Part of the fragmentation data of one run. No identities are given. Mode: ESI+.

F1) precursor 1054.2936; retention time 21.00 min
147.065 : 51
207.032 : 37
221.084 : 53
266.999 : 19
281.051 : 46
295.104 : 28
341.017 : 29
355.068 : 100
415.034 : 17
429.088 : 19

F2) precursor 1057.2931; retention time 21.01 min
117.090 : 36
147.066 : 63
207.032 : 51
221.085 : 50
223.079 : 58
281.049 : 47
282.047 : 54
295.099 : 30
355.068 : 100
356.065 : 37

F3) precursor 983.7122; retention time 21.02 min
147.070 : 10
207.030 : 25
335.218 : 26
521.399 : 6
617.506 : 17
637.475 : 3
733.404 : 6
840.657 : 7
983.712 : 100

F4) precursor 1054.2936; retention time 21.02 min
147.065 : 58
207.031 : 22
221.085 : 81
266.999 : 10
281.052 : 100
295.100 : 18
341.017 : 30
355.069 : 82
415.038 : 26
429.090 : 28

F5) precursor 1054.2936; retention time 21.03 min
147.064 : 43
207.033 : 20
221.085 : 60
281.051 : 78
295.101 : 10
341.015 : 32
355.069 : 100
388.264 : 9
415.032 : 16
429.087 : 25

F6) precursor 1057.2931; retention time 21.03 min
147.065 : 45
208.032 : 35
221.084 : 66
222.086 : 33
281.050 : 96
282.052 : 38
283.049 : 40
355.070 : 100
356.071 : 81
357.061 : 31

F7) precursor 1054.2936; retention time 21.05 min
147.065 : 31
207.031 : 23
221.085 : 84
281.049 : 100
341.016 : 32
355.070 : 71
415.037 : 16
429.088 : 14
489.046 : 12
503.104 : 10

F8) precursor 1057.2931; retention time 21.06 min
221.084 : 59
222.084 : 47
281.048 : 98
282.050 : 93
283.049 : 46
341.016 : 44
355.068 : 100
356.067 : 61
357.071 : 63
415.036 : 41

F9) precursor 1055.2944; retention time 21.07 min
147.065 : 53
207.034 : 41
221.084 : 93
222.086 : 35
281.049 : 97
282.053 : 41
341.016 : 48
355.069 : 100
356.069 : 78
429.089 : 47

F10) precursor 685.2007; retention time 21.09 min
131.072 : 25
147.064 : 92
208.036 : 29
221.083 : 53
222.079 : 100
266.999 : 33
281.047 : 34
341.015 : 81
342.018 : 34
356.065 : 44

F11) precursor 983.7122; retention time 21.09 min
116.081 : 6
147.115 : 20
186.119 : 5
277.212 : 14
296.239 : 8
433.154 : 10
524.142 : 8
667.445 : 16
671.479 : 23
983.711 : 100

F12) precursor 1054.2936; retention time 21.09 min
147.066 : 51
207.031 : 38
221.084 : 86
266.998 : 21
281.050 : 71
341.016 : 20
355.070 : 100
415.034 : 25
429.086 : 36
503.107 : 11

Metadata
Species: Oldenlandia diffusa
Acquired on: 6545 Q-TOF LC/MS
Preparation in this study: 50% ethanol extract; LC-Q-TOF (Agilent 6545), positive ion mode, data-dependent acquisition.
Sample: extract: 50% ethanol; material: herbal medicine (traditional Chinese medicine) extract
Data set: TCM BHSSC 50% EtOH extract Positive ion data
